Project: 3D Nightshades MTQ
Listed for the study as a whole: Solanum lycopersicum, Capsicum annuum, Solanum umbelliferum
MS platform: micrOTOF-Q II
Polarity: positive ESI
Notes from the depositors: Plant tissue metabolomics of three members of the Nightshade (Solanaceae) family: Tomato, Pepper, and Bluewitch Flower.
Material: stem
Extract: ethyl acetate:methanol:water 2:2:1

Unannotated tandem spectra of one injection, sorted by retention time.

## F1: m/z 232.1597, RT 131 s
[91.051] 18
[93.066] 27
[95.080] 9
[96.080] 8
[98.095] 6
[122.096] 14
[124.111] 100
[137.095] 14
[140.108] 23
[212.141] 5

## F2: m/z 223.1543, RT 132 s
[91.051] 25
[93.067] 54
[96.078] 13
[98.095] 7
[109.093] 7
[124.112] 100
[125.113] 12
[140.108] 25
[147.047] 4
[223.158] 8

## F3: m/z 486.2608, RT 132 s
[93.067] 4
[96.078] 7
[124.112] 56
[125.115] 4
[322.206] 13
[324.220] 100
[325.222] 17
[468.258] 9
[469.263] 2
[484.255] 18

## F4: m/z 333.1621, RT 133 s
[132.044] 6
[230.093] 6
[245.094] 27
[259.121] 70
[260.123] 10
[284.117] 27
[285.118] 6
[291.147] 100
[292.150] 15
[302.127] 24

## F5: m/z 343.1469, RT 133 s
[103.053] 10
[115.056] 9
[119.084] 13
[122.036] 14
[131.049] 17
[132.055] 14
[137.060] 100
[147.081] 18
[160.053] 18
[175.077] 47

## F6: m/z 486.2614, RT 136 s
[96.078] 6
[124.112] 100
[125.114] 9
[224.167] 35
[324.220] 49
[325.218] 9
[447.325] 27
[448.326] 15
[468.260] 15
[484.254] 9

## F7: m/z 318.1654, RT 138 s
[91.053] 13
[93.067] 57
[110.097] 12
[124.110] 100
[142.065] 11
[142.124] 17
[145.028] 29
[218.172] 11
[224.166] 39
[314.270] 13

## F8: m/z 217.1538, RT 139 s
[91.052] 55
[92.055] 8
[93.067] 61
[96.078] 7
[107.084] 8
[110.094] 12
[124.112] 100
[125.115] 13
[140.108] 25
[217.158] 8

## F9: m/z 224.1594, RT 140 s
[91.052] 40
[93.068] 39
[94.069] 5
[95.080] 7
[96.079] 7
[98.094] 4
[109.094] 3
[124.112] 100
[125.115] 10
[140.107] 22

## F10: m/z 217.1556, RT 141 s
[91.052] 45
[92.054] 6
[93.067] 63
[109.098] 8
[110.095] 17
[124.111] 100
[125.114] 17
[126.091] 5
[140.109] 8
[217.158] 7

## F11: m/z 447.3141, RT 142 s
[93.067] 6
[96.078] 11
[124.112] 100
[125.114] 12
[224.166] 7
[287.056] 24
[288.062] 2
[324.219] 50
[325.221] 7
[445.299] 3

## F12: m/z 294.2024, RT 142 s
[91.051] 63
[92.053] 3
[93.067] 100
[94.072] 13
[110.095] 70
[111.098] 6
[119.083] 3
[121.100] 15
[131.086] 9
[149.096] 7

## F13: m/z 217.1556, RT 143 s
[91.051] 45
[93.067] 56
[115.054] 18
[124.111] 100
[128.061] 15
[129.068] 27
[141.069] 21
[145.065] 13
[158.073] 20
[174.070] 38

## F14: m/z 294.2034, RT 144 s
[91.052] 8
[93.066] 18
[105.068] 1
[107.079] 1
[110.094] 10
[121.105] 1
[124.113] 2
[149.099] 1
[224.163] 1
[294.208] 100

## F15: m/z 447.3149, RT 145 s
[93.067] 2
[96.080] 4
[97.081] 2
[124.111] 45
[125.115] 5
[224.166] 6
[324.218] 19
[325.220] 5
[329.060] 2
[447.321] 100

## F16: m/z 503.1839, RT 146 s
[137.060] 100
[175.076] 35
[199.075] 25
[247.076] 23
[251.108] 80
[279.103] 62
[291.101] 55
[292.109] 38
[311.130] 61
[323.127] 36

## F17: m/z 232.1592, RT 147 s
[91.054] 22
[93.068] 39
[95.081] 21
[105.068] 6
[109.086] 6
[124.111] 100
[125.116] 15
[140.107] 46
[141.109] 10
[232.160] 8

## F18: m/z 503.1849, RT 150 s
[137.059] 100
[175.075] 27
[199.076] 19
[231.080] 20
[251.108] 63
[279.102] 44
[291.102] 43
[292.108] 33
[311.128] 46
[323.127] 24

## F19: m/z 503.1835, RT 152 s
[137.058] 100
[175.077] 32
[231.080] 23
[251.108] 68
[263.108] 18
[279.101] 54
[291.102] 74
[292.109] 38
[311.129] 82
[323.126] 43

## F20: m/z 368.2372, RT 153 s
[93.065] 14
[96.077] 7
[124.111] 100
[125.112] 21
[224.160] 9
[306.244] 29
[307.241] 6
[308.223] 18
[322.232] 5
[366.220] 6

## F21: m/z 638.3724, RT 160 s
[96.079] 16
[124.113] 100
[125.115] 12
[142.123] 45
[238.145] 11
[458.327] 21
[460.341] 19
[468.257] 8
[476.336] 9
[638.382] 29

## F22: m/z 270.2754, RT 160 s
[124.111] 100
[180.031] 41
[200.077] 52
[211.152] 30
[236.076] 53

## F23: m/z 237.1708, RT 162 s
[91.050] 20
[92.055] 3
[93.067] 43
[94.066] 5
[95.082] 6
[96.078] 5
[107.089] 3
[124.111] 100
[125.115] 6
[140.108] 9

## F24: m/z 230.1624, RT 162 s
[91.052] 54
[93.067] 59
[95.084] 7
[105.068] 10
[110.095] 11
[121.099] 10
[124.112] 100
[125.115] 11
[142.121] 20
[230.165] 7

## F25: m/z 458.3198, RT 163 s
[93.067] 9
[96.082] 3
[124.112] 76
[125.116] 11
[142.122] 100
[143.128] 8
[238.144] 26
[239.154] 32
[240.159] 4
[293.168] 4

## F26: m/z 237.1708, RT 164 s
[91.051] 34
[93.067] 32
[94.070] 6
[95.082] 10
[96.080] 8
[121.103] 3
[124.111] 100
[140.105] 11
[141.109] 4
[237.174] 30

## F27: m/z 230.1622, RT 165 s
[91.051] 55
[93.068] 31
[96.078] 21
[105.065] 16
[107.082] 10
[110.093] 24
[124.111] 100
[142.125] 16
[161.097] 10
[230.164] 16

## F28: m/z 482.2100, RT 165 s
[91.052] 33
[93.067] 100
[110.095] 79
[137.059] 24
[201.056] 19
[305.081] 51
[306.086] 13
[325.108] 24
[337.108] 77
[338.112] 14

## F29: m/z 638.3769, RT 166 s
[124.111] 100
[142.122] 66
[238.145] 17
[239.156] 16
[240.156] 16
[458.324] 36
[460.340] 36
[461.345] 14
[476.339] 15
[636.366] 12

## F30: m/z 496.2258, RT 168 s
[91.049] 6
[93.066] 25
[95.081] 5
[124.112] 100
[125.112] 15
[305.079] 5
[337.110] 8
[476.335] 18
[477.334] 8
[494.348] 20

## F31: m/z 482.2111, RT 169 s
[93.066] 48
[110.093] 45
[124.111] 85
[137.058] 43
[142.122] 53
[363.080] 22
[439.227] 59
[442.333] 78
[444.352] 100
[445.353] 22

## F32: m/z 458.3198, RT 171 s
[93.069] 6
[124.112] 59
[125.114] 7
[142.122] 53
[143.128] 9
[238.143] 19
[239.150] 17
[266.176] 100
[267.182] 9
[301.074] 7

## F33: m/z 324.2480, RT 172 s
[97.021] 5
[109.026] 6
[124.112] 37
[128.054] 7
[142.118] 9
[145.025] 6
[165.086] 11
[301.126] 6
[322.239] 100
[324.245] 25

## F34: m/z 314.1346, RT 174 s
[91.050] 9
[93.064] 16
[103.051] 19
[117.031] 35
[121.064] 75
[122.065] 13
[145.029] 100
[146.033] 10
[149.060] 16
[177.055] 39

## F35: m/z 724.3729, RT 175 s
[96.078] 22
[124.112] 100
[142.123] 38
[238.148] 13
[388.290] 16
[458.330] 57
[459.327] 17
[460.341] 33
[674.295] 13
[724.379] 19

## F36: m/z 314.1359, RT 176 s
[91.049] 7
[93.067] 11
[103.053] 17
[117.033] 36
[121.065] 88
[122.065] 7
[145.028] 100
[146.032] 9
[149.060] 21
[177.055] 40

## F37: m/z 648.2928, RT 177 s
[96.078] 17
[110.096] 35
[124.112] 100
[125.111] 12
[159.108] 9
[277.157] 9
[336.126] 16
[468.262] 72
[469.259] 22
[486.363] 10

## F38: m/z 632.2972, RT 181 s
[93.068] 9
[96.079] 17
[110.094] 9
[124.112] 100
[401.174] 9
[434.369] 14
[468.261] 22
[494.273] 19
[495.271] 11
[587.343] 10

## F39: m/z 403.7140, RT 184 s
[124.110] 54
[137.060] 12
[142.121] 22
[238.146] 14
[239.157] 17
[301.087] 12
[363.093] 81
[364.096] 14
[365.106] 100
[366.114] 21

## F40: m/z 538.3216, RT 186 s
[93.040] 33
[110.061] 40
[124.076] 100
[137.018] 44
[207.005] 27
[267.996] 28
[319.005] 28
[376.153] 69
[377.143] 35
[536.159] 26

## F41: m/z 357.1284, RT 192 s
[137.019] 62
[247.004] 82
[261.014] 48
[264.000] 49
[273.982] 55
[277.001] 51
[289.003] 53
[305.999] 50
[307.004] 100
[321.013] 53

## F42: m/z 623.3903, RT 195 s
[124.075] 82
[142.081] 66
[238.075] 30
[239.081] 13
[442.202] 65
[443.204] 15
[444.217] 100
[445.220] 23
[460.206] 34
[621.845] 18

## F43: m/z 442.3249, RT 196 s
[91.023] 9
[124.074] 100
[125.079] 18
[142.080] 26
[223.092] 12
[233.041] 10
[238.076] 16
[239.080] 10
[275.137] 9
[294.975] 9

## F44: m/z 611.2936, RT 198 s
[245.065] 5
[275.200] 3
[287.041] 4
[289.054] 100
[290.058] 8
[345.242] 40
[346.243] 7
[347.257] 3
[567.313] 8
[568.316] 2

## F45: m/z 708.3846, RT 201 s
[96.078] 11
[124.112] 58
[125.115] 7
[142.123] 27
[238.145] 14
[239.150] 6
[442.333] 100
[443.335] 26
[444.346] 23
[460.341] 12

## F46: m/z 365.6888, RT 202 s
[93.065] 22
[124.111] 100
[142.122] 99
[238.148] 34
[239.152] 27
[240.151] 14
[252.161] 17
[287.036] 29
[289.052] 32
[362.269] 25

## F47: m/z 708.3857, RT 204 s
[96.078] 15
[124.111] 100
[125.114] 11
[142.121] 33
[238.146] 12
[388.167] 9
[442.332] 90
[443.335] 26
[444.346] 28
[460.340] 14

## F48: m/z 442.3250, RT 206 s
[93.065] 3
[124.110] 21
[125.119] 4
[142.121] 19
[146.113] 2
[238.146] 7
[273.075] 3
[303.036] 2
[440.321] 5
[442.330] 100

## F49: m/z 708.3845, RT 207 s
[124.111] 100
[125.115] 17
[142.123] 28
[238.148] 15
[363.093] 22
[442.333] 80
[443.336] 34
[444.347] 50
[445.342] 14
[460.340] 32

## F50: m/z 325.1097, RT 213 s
[97.026] 15
[117.031] 35
[127.041] 15
[145.031] 100
[146.031] 9
[149.063] 13
[177.055] 52
[178.063] 8
[249.092] 7
[277.091] 7

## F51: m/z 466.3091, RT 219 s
[199.150] 8
[209.132] 11
[213.162] 10
[227.150] 15
[319.243] 38
[320.246] 10
[337.253] 71
[338.257] 19
[412.285] 100
[413.286] 30

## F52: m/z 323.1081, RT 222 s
[109.033] 5
[117.032] 49
[145.028] 100
[146.032] 17
[149.056] 31
[177.060] 45
[178.052] 6

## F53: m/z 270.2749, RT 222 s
[93.065] 52
[95.083] 47
[105.065] 43
[115.054] 32
[119.084] 100
[133.099] 57
[143.085] 26
[145.103] 33
[153.068] 28
[161.129] 37

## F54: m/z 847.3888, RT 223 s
[120.080] 57
[146.060] 39
[233.131] 24
[265.128] 24
[282.114] 26
[291.113] 28
[293.130] 51
[300.134] 100
[309.124] 36
[474.201] 22

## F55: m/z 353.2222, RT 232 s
[91.051] 32
[108.013] 19
[147.047] 17
[207.068] 33
[261.087] 23
[262.089] 100
[263.097] 23
[294.082] 41
[305.212] 12
[333.201] 15

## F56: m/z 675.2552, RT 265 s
[497.186] 20
[616.218] 14
[643.240] 62
[644.245] 100
[645.248] 66
[646.251] 33
[647.246] 13
[657.255] 54
[658.256] 42
[659.255] 21

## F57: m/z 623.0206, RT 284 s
[289.942] 19
[331.957] 21
[393.973] 34
[413.975] 19
[415.971] 28
[455.985] 23
[475.994] 25
[477.987] 48
[540.006] 100
[558.018] 42

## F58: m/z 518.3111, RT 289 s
[95.085] 34
[97.062] 25
[109.101] 41
[123.113] 29
[245.233] 39
[263.238] 51
[264.242] 25
[331.265] 29
[337.275] 100
[405.298] 35

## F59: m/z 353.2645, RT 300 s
[93.068] 33
[95.085] 17
[105.068] 15
[109.098] 18
[121.101] 26
[131.083] 24
[135.113] 19
[243.208] 15
[261.222] 100
[262.224] 18

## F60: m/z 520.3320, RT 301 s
[95.081] 9
[107.080] 11
[124.997] 34
[163.142] 8
[184.075] 100
[185.079] 9
[262.229] 13
[263.233] 8
[336.265] 8
[337.262] 8

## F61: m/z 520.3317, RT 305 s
[104.104] 21
[124.998] 17
[166.062] 4
[184.073] 100
[185.076] 7
[258.113] 7
[337.275] 16
[502.328] 25
[503.328] 6
[520.337] 53

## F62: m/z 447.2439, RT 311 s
[93.067] 20
[95.082] 21
[112.999] 100
[121.103] 14
[135.116] 12
[169.032] 16
[243.207] 14
[261.223] 12
[335.258] 78
[336.259] 51

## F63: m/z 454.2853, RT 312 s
[97.099] 3
[239.244] 2
[282.282] 20
[283.290] 3
[313.274] 100
[314.278] 21
[315.283] 3
[393.234] 3

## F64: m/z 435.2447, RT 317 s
[91.047] 3
[93.068] 6
[95.084] 13
[98.980] 12
[109.100] 8
[123.080] 6
[245.231] 4
[263.240] 9
[337.275] 100
[338.279] 28

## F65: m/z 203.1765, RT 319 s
[91.052] 32
[93.066] 17
[95.081] 29
[105.068] 70
[107.085] 27
[109.099] 14
[119.085] 59
[120.087] 11
[133.100] 19
[147.116] 100

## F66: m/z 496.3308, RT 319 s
[104.104] 15
[109.099] 14
[125.000] 33
[184.075] 100
[245.228] 14
[263.240] 34
[313.278] 23
[337.278] 84
[338.270] 21
[478.326] 27

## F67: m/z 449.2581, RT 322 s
[93.069] 2
[95.084] 6
[109.100] 5
[112.998] 27
[169.027] 4
[245.231] 3
[263.236] 6
[337.275] 100
[338.278] 27
[339.279] 3

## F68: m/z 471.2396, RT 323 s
[95.083] 8
[109.098] 3
[133.100] 6
[134.980] 17
[209.016] 6
[263.239] 7
[337.274] 100
[338.278] 30
[339.281] 5
[359.257] 9

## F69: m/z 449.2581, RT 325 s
[95.082] 7
[109.099] 4
[112.999] 23
[123.114] 3
[133.100] 2
[169.024] 3
[245.226] 3
[263.238] 5
[337.274] 100
[338.276] 28

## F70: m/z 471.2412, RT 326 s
[95.084] 5
[109.099] 5
[119.084] 6
[133.104] 4
[134.981] 11
[337.273] 100
[338.278] 25
[339.284] 5
[359.255] 5
[471.246] 24

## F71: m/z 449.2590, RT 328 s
[93.067] 3
[95.082] 6
[109.099] 4
[112.999] 22
[121.102] 2
[169.025] 5
[263.238] 6
[337.274] 100
[338.279] 24
[339.279] 4

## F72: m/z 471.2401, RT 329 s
[109.096] 8
[134.980] 13
[150.946] 5
[327.291] 22
[328.294] 9
[337.272] 100
[338.276] 28
[339.291] 6
[359.259] 6
[377.268] 10

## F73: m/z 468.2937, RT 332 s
[107.081] 10
[109.099] 10
[112.998] 23
[123.123] 7
[242.993] 7
[319.242] 8
[337.273] 100
[338.278] 20
[377.282] 12
[449.795] 7

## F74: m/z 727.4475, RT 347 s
[124.094] 72
[505.313] 100

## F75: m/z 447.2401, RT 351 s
[95.083] 17
[124.108] 15
[134.977] 24
[209.023] 15
[313.273] 100
[314.273] 26
[315.279] 15
[337.273] 38
[353.272] 16
[429.244] 18

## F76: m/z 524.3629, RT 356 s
[104.105] 24
[124.997] 10
[184.074] 100
[185.079] 5
[258.116] 8
[341.310] 8
[506.359] 13
[507.369] 5
[521.286] 5
[524.369] 43

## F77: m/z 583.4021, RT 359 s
[119.086] 22
[145.101] 24
[183.117] 13
[195.114] 13
[203.146] 17
[207.137] 12
[221.149] 17
[235.146] 19
[491.351] 100
[492.354] 37

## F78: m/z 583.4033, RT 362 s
[119.085] 23
[133.100] 35
[135.106] 20
[159.118] 22
[197.131] 21
[221.148] 18
[399.293] 21
[425.307] 19
[491.351] 100
[492.358] 43

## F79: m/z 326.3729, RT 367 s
[186.226] 100
[269.151] 14
[284.293] 19

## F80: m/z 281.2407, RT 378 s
[91.050] 34
[95.083] 100
[105.067] 48
[107.085] 23
[109.101] 69
[119.085] 35
[123.113] 24
[133.098] 29
[245.229] 27
[263.238] 39

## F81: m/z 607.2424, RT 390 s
[474.206] 9
[475.208] 8
[487.208] 8
[519.236] 44
[520.241] 20
[547.234] 100
[548.239] 30
[549.239] 7
[579.262] 93
[580.259] 31

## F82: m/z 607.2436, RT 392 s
[491.209] 8
[519.240] 18
[531.244] 9
[547.237] 31
[548.250] 9
[549.239] 7
[579.261] 31
[580.266] 7
[605.244] 7
[607.253] 100

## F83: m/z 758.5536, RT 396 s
[124.998] 12
[184.074] 100
[185.077] 3
[497.310] 3
[501.222] 3

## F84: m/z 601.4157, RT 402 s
[105.069] 50
[119.085] 74
[121.100] 83
[131.084] 54
[143.084] 66
[145.099] 96
[157.101] 78
[195.117] 53
[209.133] 57
[233.149] 100

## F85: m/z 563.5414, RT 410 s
[97.102] 6
[109.098] 5
[135.117] 5
[221.156] 5
[247.244] 19
[248.250] 6
[265.252] 30
[266.258] 5
[282.280] 100
[283.283] 16

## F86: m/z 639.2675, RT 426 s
[137.058] 24
[277.184] 18
[537.246] 22
[551.272] 24
[552.275] 100
[553.273] 30
[579.262] 17
[636.289] 24
[637.277] 22
[639.276] 34

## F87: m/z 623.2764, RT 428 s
[531.240] 36
[532.243] 13
[535.237] 23
[540.008] 14
[549.251] 38
[559.237] 28
[560.237] 13
[591.263] 56
[592.266] 25
[623.285] 100

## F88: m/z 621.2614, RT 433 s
[447.487] 4
[475.500] 6
[533.578] 23
[534.578] 9
[561.591] 100
[562.593] 37
[563.594] 6
[589.601] 6
[593.634] 37
[594.638] 15

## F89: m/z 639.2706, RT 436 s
[465.511] 14
[480.544] 14
[503.550] 5
[521.570] 6
[565.588] 100
[566.592] 46
[567.595] 7
[580.620] 19
[581.623] 8
[607.626] 9

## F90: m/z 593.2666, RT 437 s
[419.495] 12
[460.493] 19
[461.512] 15
[505.545] 12
[533.579] 100
[534.585] 42
[535.607] 13
[564.559] 10
[565.623] 14
[591.709] 13

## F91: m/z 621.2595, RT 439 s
[474.496] 3
[475.504] 4
[533.579] 8
[534.580] 3
[540.334] 3
[561.593] 100
[562.595] 38
[563.600] 7
[589.603] 3
[593.638] 8

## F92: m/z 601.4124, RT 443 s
[119.087] 36
[165.091] 60
[203.145] 38
[221.153] 100
[287.199] 34
[340.241] 48
[440.293] 35
[512.247] 57
[539.235] 67
[540.233] 34

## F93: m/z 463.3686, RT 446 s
[137.057] 27
[151.077] 14
[177.091] 20
[179.068] 18
[385.353] 19
[403.359] 38
[417.372] 19
[427.355] 45
[445.367] 100
[446.380] 18

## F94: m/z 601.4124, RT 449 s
[119.084] 24
[145.102] 27
[157.102] 24
[165.092] 47
[203.142] 41
[221.153] 100
[312.207] 25
[340.240] 26
[352.243] 38
[440.296] 30

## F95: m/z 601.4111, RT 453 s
[119.083] 40
[143.083] 30
[145.100] 37
[147.080] 46
[165.093] 56
[183.116] 33
[203.142] 57
[207.137] 34
[221.154] 100
[340.241] 55

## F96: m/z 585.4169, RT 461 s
[107.083] 44
[119.085] 76
[133.100] 42
[143.084] 45
[145.100] 58
[157.101] 54
[159.117] 42
[221.147] 39
[352.237] 58
[504.359] 100

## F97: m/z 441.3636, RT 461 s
[95.083] 20
[135.112] 19
[149.094] 19
[231.184] 19
[233.187] 45
[235.168] 37
[261.220] 31
[287.238] 100
[288.239] 25
[423.351] 21

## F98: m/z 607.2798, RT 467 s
[447.221] 5
[459.223] 6
[460.229] 13
[461.236] 13
[497.421] 9
[547.272] 100
[548.274] 40
[549.277] 7
[575.264] 7
[579.287] 6

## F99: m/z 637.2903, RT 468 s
[535.272] 9
[545.256] 100
[546.256] 37
[563.261] 18
[564.275] 7
[573.250] 38
[574.251] 14
[605.277] 59
[606.280] 28
[607.283] 7

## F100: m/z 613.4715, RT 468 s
[335.257] 15
[463.238] 15
[548.275] 34
[549.276] 63
[550.281] 65
[551.283] 13
[608.295] 14
[609.299] 65
[610.301] 100
[611.305] 19
